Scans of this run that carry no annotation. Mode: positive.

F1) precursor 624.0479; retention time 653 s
393.978 37
476.001 37
478.000 65
540.018 131
558.028 50
622.043 999

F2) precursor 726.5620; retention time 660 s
125.000 64
184.074 999
289.280 32
337.273 111
339.292 52
542.493 222
543.493 85
544.491 37
666.487 207
667.494 95
668.490 83
726.561 51

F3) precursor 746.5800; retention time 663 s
125.000 34
184.075 999
185.079 83
265.255 33
267.269 40
308.298 44
337.278 35
603.542 37
605.557 437
606.561 196
607.563 52
744.595 31

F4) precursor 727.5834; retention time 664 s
146.984 265
184.076 999
185.078 35
522.530 53
523.536 33
542.501 44
543.442 40
544.514 327
545.516 152
667.497 35
668.509 421
669.512 154
670.516 56
727.586 204

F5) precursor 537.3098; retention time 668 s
95.085 31
131.087 31
138.058 27
167.140 29
184.072 26
256.047 28
261.162 35
319.187 26
380.768 26
381.300 26
393.250 26
437.054 28
534.645 28
537.310 999

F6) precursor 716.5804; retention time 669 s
184.077 999
185.078 72
252.273 231
253.274 62
264.273 870
265.279 210
272.262 47
282.284 119
506.500 65
518.502 152
519.507 91
520.515 62
536.513 119
537.517 51

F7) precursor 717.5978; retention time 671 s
125.001 45
184.077 999
185.078 81
252.273 94
264.273 352
265.274 122
282.284 81
518.501 77
520.513 37
536.513 33

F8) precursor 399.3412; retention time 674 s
91.055 109
115.962 142
116.970 238
117.957 117
124.999 114
126.965 114
184.070 999
186.038 110
212.025 129
258.000 102
264.264 172
270.008 116
272.983 116
395.968 101

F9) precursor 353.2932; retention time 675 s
124.997 174
166.058 35
184.070 999
185.073 66
264.265 118
266.276 36

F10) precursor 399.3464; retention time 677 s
98.959 201
116.973 308
117.959 231
118.963 199
119.955 169
124.997 223
126.964 167
131.973 222
159.005 195
184.074 999
185.074 280
196.024 188
264.267 223
375.972 165

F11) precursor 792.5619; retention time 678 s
109.099 35
124.999 32
155.009 41
184.072 757
185.077 40
247.240 45
265.252 80
267.268 80
339.288 71
341.303 127
352.283 59
605.549 999
606.550 460
607.554 100

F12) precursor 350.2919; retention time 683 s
124.998 260
149.137 46
155.089 62
166.060 47
179.178 47
180.076 46
184.073 999
202.022 61
225.186 50
230.143 47
250.248 72
264.265 238
265.275 107
304.231 46

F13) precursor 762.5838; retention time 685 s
184.068 999
185.071 61
264.260 83
282.269 166
300.281 82
564.517 71
582.528 287
583.530 97
584.536 34
600.542 78
601.543 59
760.563 42

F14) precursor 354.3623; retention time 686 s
98.983 62
102.090 50
116.104 51
124.996 135
184.068 999
184.096 83
185.072 179
217.154 47
245.182 51
264.261 221
265.261 60
284.286 446
285.287 60
354.363 888

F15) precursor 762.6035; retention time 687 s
184.072 999
185.075 90
264.266 61
265.252 49
282.277 177
300.287 83
564.533 51
565.532 34
582.542 277
583.546 80
600.550 98
601.553 55
760.585 45

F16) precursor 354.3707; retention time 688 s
64.095 40
95.084 41
109.100 64
112.888 40
124.997 114
149.929 47
158.160 44
166.067 41
184.071 999
185.073 133
264.269 107
284.294 221
285.298 88
354.370 486

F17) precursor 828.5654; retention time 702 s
146.984 217
184.076 999
185.079 52
283.024 64
304.093 86
337.277 58
489.365 73
505.359 72
645.489 297
646.497 124
647.496 88
769.487 168
770.501 108
828.567 149

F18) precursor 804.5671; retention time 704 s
146.984 627
184.077 999
185.080 42
263.241 41
465.246 46
599.514 175
600.516 62
621.498 428
622.501 210
623.503 65
745.492 352
746.495 166
747.499 41
804.567 429

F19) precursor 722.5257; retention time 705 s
121.103 34
131.087 72
145.104 41
159.119 45
184.077 999
185.080 85
201.169 47
266.289 61
279.272 87
328.269 47
359.264 515
360.267 114
364.268 119
581.501 51

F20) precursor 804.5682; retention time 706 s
146.984 859
184.077 999
185.080 43
263.242 37
465.245 65
599.516 175
600.520 107
621.498 539
622.500 248
623.505 57
745.492 402
746.495 174
747.498 52
804.568 530

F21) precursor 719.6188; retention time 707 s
125.000 32
129.056 30
131.087 32
184.077 999
185.080 62
185.137 46
201.167 43
266.291 32
279.272 59
359.266 331
360.268 52
364.268 101
581.503 30

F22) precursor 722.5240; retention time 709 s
121.103 53
131.089 48
145.104 42
159.119 95
184.076 999
185.081 96
266.289 60
279.272 71
359.265 526
360.269 149
364.266 119
365.273 42
581.500 43
583.518 79

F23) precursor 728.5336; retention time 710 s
146.984 251
184.076 999
185.080 42
523.479 80
545.464 64
546.467 38
587.514 45
669.457 85
728.532 105

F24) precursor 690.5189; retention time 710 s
123.119 40
135.118 96
153.131 32
184.074 40
237.224 119
239.239 64
265.258 36
280.265 71
311.264 70
312.266 32
313.282 56
549.496 999
550.500 461
551.505 104

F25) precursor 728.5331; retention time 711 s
146.984 202
184.077 999
523.479 91
545.464 92
546.466 33
587.516 33
669.458 89
670.462 37
728.531 109

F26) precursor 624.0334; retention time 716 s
475.994 33
477.990 40
540.006 135
558.018 41
622.032 999

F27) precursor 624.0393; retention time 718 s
393.973 32
477.993 45
540.010 137
558.020 41
622.035 999

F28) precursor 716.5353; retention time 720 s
109.103 32
135.119 35
184.076 164
239.241 46
263.240 83
306.285 60
313.279 33
337.280 58
575.514 999
576.517 378
577.518 127

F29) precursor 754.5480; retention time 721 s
146.984 999
184.076 883
361.282 53
549.498 341
550.502 148
551.506 56
570.528 68
571.479 558
572.485 225
573.485 57
695.476 425
696.478 254
697.480 54
754.550 712

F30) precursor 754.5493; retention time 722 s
146.984 999
164.995 46
184.076 562
439.229 49
549.497 356
550.499 156
570.534 45
571.479 517
572.482 211
573.488 88
695.474 520
696.477 228
697.485 58
754.550 687

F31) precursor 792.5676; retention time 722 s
146.984 299
184.076 999
265.256 64
341.312 70
605.561 484
606.562 219
607.571 101
609.496 167
610.497 82
649.531 188
650.535 122
733.494 169
734.492 77
792.566 176

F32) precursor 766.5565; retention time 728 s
119.086 41
121.103 37
133.103 43
149.135 41
184.077 999
185.080 92
203.184 97
265.258 76
330.287 97
339.296 392
340.299 89
625.532 942
626.536 390
627.540 106

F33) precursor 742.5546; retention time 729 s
109.102 38
184.077 754
185.081 36
263.242 61
265.258 88
306.283 49
313.281 53
339.298 45
599.517 102
600.521 44
601.533 999
602.536 440
603.541 142
604.541 38

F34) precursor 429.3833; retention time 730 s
139.082 85
149.100 98
163.118 167
165.095 999
166.100 98
173.135 81
177.096 171
191.110 249
192.111 78
201.135 104
205.126 259
219.142 148
230.165 74
429.383 94

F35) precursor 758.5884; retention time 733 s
125.002 69
184.080 999
185.080 185
758.586 193

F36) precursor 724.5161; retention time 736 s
121.100 60
133.099 77
184.070 440
185.072 90
203.175 155
266.279 95
269.221 64
279.263 156
330.272 57
361.268 999
362.272 234
364.255 236
365.259 75
583.498 87

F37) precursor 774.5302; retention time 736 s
121.098 36
124.997 53
131.080 31
145.098 33
146.980 67
184.070 999
185.074 83
385.267 344
386.270 108
390.270 103
772.608 41

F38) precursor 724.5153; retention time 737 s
119.083 76
121.099 59
129.052 49
133.098 49
184.070 271
203.176 130
266.279 139
269.222 61
279.264 142
361.267 999
362.270 273
364.254 278
365.258 56
583.498 78

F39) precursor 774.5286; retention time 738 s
107.083 34
133.097 43
147.113 31
184.070 999
185.075 102
186.074 34
292.298 48
385.266 324
386.269 88
387.280 43
390.268 68
478.324 39
635.522 31
772.613 38

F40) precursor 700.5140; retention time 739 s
109.099 43
184.069 116
266.279 59
279.262 139
306.271 44
311.251 85
313.267 61
337.266 999
338.272 236
339.277 41
364.255 135
365.256 41
559.494 57
563.490 65

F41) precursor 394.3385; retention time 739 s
106.060 9
133.091 5
134.094 130
135.095 16
135.126 5
170.995 8
184.068 7
204.840 6
282.213 7
287.336 6
322.245 20
323.255 29
324.258 7
394.339 999

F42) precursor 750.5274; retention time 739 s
121.099 71
131.083 100
184.069 528
266.278 86
279.263 160
361.266 70
364.253 265
365.255 82
385.264 169
387.281 999
388.284 283
389.291 105
609.511 122
611.523 67

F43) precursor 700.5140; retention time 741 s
95.082 36
109.098 42
133.098 40
135.114 38
184.069 54
263.232 59
266.279 111
279.262 125
337.267 999
338.270 259
339.275 36
364.253 189
365.258 36
559.497 69

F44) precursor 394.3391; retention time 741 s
119.069 8
134.093 154
135.098 17
136.098 11
184.071 9
195.993 8
232.067 8
281.220 10
322.247 23
323.253 40
324.254 15
331.175 8
379.026 7
394.339 999

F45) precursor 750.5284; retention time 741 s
109.097 45
133.099 59
145.098 46
184.069 460
185.072 48
266.278 59
279.260 135
280.265 51
361.266 55
364.252 215
385.268 102
387.282 999
388.285 281
609.508 98

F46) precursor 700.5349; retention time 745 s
263.239 44
266.286 63
279.270 95
306.281 31
337.277 999
338.280 202
339.285 32
364.264 160
365.266 37
559.513 57

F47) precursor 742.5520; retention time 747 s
146.982 67
184.076 999
263.241 47
337.283 62
537.493 38
538.503 31
559.485 56
601.526 272
602.532 170
603.536 72
683.479 51
742.544 63

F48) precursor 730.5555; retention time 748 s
135.119 49
184.077 999
185.081 75
306.284 39
307.301 32
337.280 144
338.283 91
339.294 170
340.299 52
550.568 32
568.577 31
589.529 352
590.533 206
591.535 50

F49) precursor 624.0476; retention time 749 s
393.978 32
476.004 36
477.998 53
540.017 128
558.028 53
622.042 999

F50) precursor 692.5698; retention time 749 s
97.100 34
108.065 36
125.001 64
184.041 40
184.077 999
185.081 137
254.249 34
319.301 39
321.214 38
482.376 57
551.515 253
552.517 103
676.707 42
692.569 46

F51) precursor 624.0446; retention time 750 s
393.978 42
476.004 38
477.999 63
540.017 133
558.027 46
622.042 999
624.045 31

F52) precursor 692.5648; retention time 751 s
95.087 51
109.105 81
125.001 73
184.076 999
185.083 108
212.950 47
239.239 92
282.283 116
313.277 53
549.501 63
551.511 402
552.512 127
672.551 47
692.569 57

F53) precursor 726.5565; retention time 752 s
263.241 65
292.304 65
306.286 57
337.280 999
338.283 248
339.293 99
361.280 135
363.296 82
364.268 69
390.284 152
391.290 48
585.533 125
586.541 49
589.532 50

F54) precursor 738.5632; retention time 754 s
146.987 342
153.134 169
161.136 149
184.077 461
185.081 261
287.241 197
313.287 135
330.293 213
361.282 999
362.291 210
378.289 182
601.540 202
681.490 194
738.554 155

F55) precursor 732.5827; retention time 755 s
125.003 52
135.121 47
161.140 35
166.068 36
184.080 999
185.082 84
307.311 38
337.286 62
339.300 201
340.305 108
392.302 37
589.540 147
590.545 41
732.579 81

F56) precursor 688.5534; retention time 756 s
184.078 310
279.279 213
311.270 291
312.276 177
325.286 999
326.297 185
339.301 566
364.274 277
378.288 136
547.533 171
551.524 513
563.290 123
685.494 121
688.549 127

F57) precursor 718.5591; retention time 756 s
109.104 77
125.003 61
135.119 39
184.079 999
185.081 84
239.242 66
265.259 109
308.302 61
339.297 62
575.521 46
577.534 900
577.630 34
578.538 393
579.540 155

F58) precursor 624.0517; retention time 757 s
393.981 41
415.983 31
476.007 47
478.002 69
540.022 166
558.032 58
622.048 999

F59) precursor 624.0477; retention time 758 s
393.978 44
476.004 37
477.999 46
540.016 115
558.028 42
622.042 999
624.046 38

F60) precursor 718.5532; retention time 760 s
95.087 41
109.103 31
135.119 36
184.077 276
239.241 54
247.248 30
265.258 95
308.301 67
313.280 34
577.531 999
578.533 369
579.537 102

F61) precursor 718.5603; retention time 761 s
95.088 41
109.104 33
184.079 210
239.244 65
247.248 32
265.260 54
308.305 55
313.282 57
339.299 56
577.536 999
578.539 386
579.542 89

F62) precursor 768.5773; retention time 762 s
109.105 59
146.988 50
184.078 999
185.080 56
203.186 68
269.231 58
330.288 60
341.315 342
342.322 94
361.283 60
627.554 791
628.554 414
629.561 105
768.576 64

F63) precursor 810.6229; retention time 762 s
125.002 77
146.984 138
184.078 999
185.083 101
186.080 51
605.585 32
623.517 44
624.520 43
807.582 56
807.590 39
808.595 31
810.618 68

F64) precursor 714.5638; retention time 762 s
95.088 35
109.103 41
111.120 47
123.120 42
135.120 51
184.078 212
239.244 58
265.263 81
308.302 56
337.281 213
338.287 54
339.296 60
454.301 35
577.536 999

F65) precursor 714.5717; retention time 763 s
95.087 49
123.122 60
135.121 43
149.137 42
184.081 229
239.246 111
265.263 71
308.311 62
313.281 75
337.286 257
338.289 60
339.303 46
378.288 102
577.542 999

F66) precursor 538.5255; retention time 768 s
252.271 122
264.271 999
265.274 199
282.282 157
283.285 40

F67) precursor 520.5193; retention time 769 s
95.084 51
96.082 33
169.170 30
252.270 163
253.279 42
256.270 40
264.274 999
265.278 178
266.276 42
282.282 278
283.290 47
490.503 32
520.517 61

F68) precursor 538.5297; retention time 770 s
252.273 95
264.274 999
265.277 159
282.284 146

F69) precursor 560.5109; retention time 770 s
93.074 81
109.100 66
114.094 66
147.122 65
157.127 67
186.227 92
191.076 67
326.346 65
377.355 68
442.536 68
486.331 78
523.530 68
557.587 90
560.514 999

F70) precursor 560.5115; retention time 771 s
125.053 102
172.106 105
186.223 152
195.119 117
198.107 107
280.264 109
282.269 111
310.356 115
327.378 132
504.523 263
557.406 109
557.446 115
558.331 130
560.509 999

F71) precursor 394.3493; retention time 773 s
96.079 69
97.963 105
123.079 74
134.098 90
170.993 69
199.968 86
263.732 105
264.277 74
322.256 119
324.263 86
328.136 77
337.141 84
349.249 91
394.348 999

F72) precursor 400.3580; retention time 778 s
114.089 52
117.959 134
118.971 55
119.955 55
172.133 80
179.157 54
237.123 53
264.268 59
273.144 54
309.182 63
311.970 53
344.163 54
384.325 64
400.356 999

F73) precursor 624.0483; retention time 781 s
393.980 42
476.004 36
478.000 65
540.018 113
558.028 39
622.044 999

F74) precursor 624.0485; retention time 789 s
393.982 46
415.982 37
455.998 30
476.005 38
478.001 60
540.020 161
558.031 55
622.045 999
624.050 31

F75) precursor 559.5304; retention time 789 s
131.034 51
141.051 56
142.108 45
191.186 49
273.173 44
298.961 43
307.169 48
357.169 48
361.264 48
364.832 44
416.363 46
505.450 48
556.358 47
559.530 999

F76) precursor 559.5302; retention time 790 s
164.011 28
165.072 25
208.171 25
267.093 29
308.135 30
334.315 25
381.349 30
387.182 25
423.802 28
432.307 26
477.397 26
517.254 28
519.694 40
559.529 999

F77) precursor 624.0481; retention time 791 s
476.005 33
478.001 54
540.019 134
558.029 48
622.045 999

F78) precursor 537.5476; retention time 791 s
124.113 81
249.141 83
254.250 81
255.228 86
281.299 397
282.285 999
283.289 276
299.312 283
300.310 86
382.833 90
392.142 86
534.438 106
535.338 293
537.553 96

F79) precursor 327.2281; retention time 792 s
91.054 86
116.053 103
134.070 86
165.112 214
174.098 76
175.004 95
186.220 157
193.099 87
210.885 95
285.296 79
288.073 74
313.242 87
325.214 149
327.227 999

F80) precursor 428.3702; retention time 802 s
165.156 58
217.940 55
246.163 61
260.189 61
281.041 55
294.985 55
311.281 64
340.200 64
368.203 54
373.301 57
376.094 63
383.229 62
426.354 66
428.370 999

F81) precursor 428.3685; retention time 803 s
119.096 29
146.952 38
238.081 29
245.163 52
269.177 34
280.934 30
309.753 30
370.200 29
385.195 32
412.334 45
413.344 52
414.363 30
419.835 39
428.369 999

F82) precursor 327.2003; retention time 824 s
109.087 102
148.922 131
172.098 151
184.151 108
187.206 147
202.831 119
207.114 135
215.877 115
224.838 106
230.858 120
235.141 117
257.129 104
285.251 115
327.200 999

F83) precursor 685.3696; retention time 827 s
205.134 142
239.210 109
479.287 93
536.296 113
609.330 80
665.420 106
683.322 133
683.375 55
685.371 999

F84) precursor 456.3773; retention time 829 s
158.947 88
244.151 113
263.113 66
264.239 81
273.120 106
340.286 93
361.190 66
365.217 70
374.440 95
390.317 68
413.325 63
415.169 68
454.341 88
456.371 999

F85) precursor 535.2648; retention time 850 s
122.018 65
169.789 97
178.969 79
197.045 91
233.085 62
236.090 65
315.671 107
322.859 102
429.236 86
532.469 102
533.235 64
533.391 64
533.451 101
535.263 999

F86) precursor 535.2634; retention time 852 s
157.018 102
165.120 138
199.126 92
256.926 106
259.017 102
271.093 110
291.176 92
408.724 118
429.215 92
429.430 110
449.163 90
533.336 98
533.469 102
535.265 999

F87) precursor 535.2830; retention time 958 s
202.031 79
227.109 88
253.103 86
257.214 108
267.965 101
344.197 92
351.217 99
355.237 79
375.297 79
409.147 95
490.288 79
493.263 97
493.414 83
535.283 999

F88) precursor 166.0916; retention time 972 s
74.080 55
98.093 91
106.903 59
107.054 147
117.054 50
118.957 60
124.083 999
125.084 222
126.068 74
148.084 69
149.063 148
149.096 52
150.071 50
164.114 51

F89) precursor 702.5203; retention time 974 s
123.112 123
149.128 108
158.956 110
226.945 122
266.281 108
279.260 152
280.263 85
313.264 123
337.262 67
339.278 999
340.282 330
341.283 96
364.253 227
365.250 69

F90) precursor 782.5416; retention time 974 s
95.082 62
146.977 999
184.068 220
467.240 69
577.499 428
578.503 164
579.507 58
597.465 64
599.482 692
600.484 336
723.471 719
724.474 294
725.471 102
782.541 745

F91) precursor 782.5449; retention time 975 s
146.977 999
147.980 49
184.068 136
207.992 53
577.502 347
578.505 146
579.509 52
599.483 549
600.486 258
601.488 67
723.472 550
724.475 237
725.479 67
782.545 818

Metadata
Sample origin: Homo sapiens
Acquired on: maXis
Preparation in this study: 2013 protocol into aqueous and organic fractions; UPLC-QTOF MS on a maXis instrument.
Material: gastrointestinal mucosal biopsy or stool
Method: organic extract, maXis
Title: Human dataset
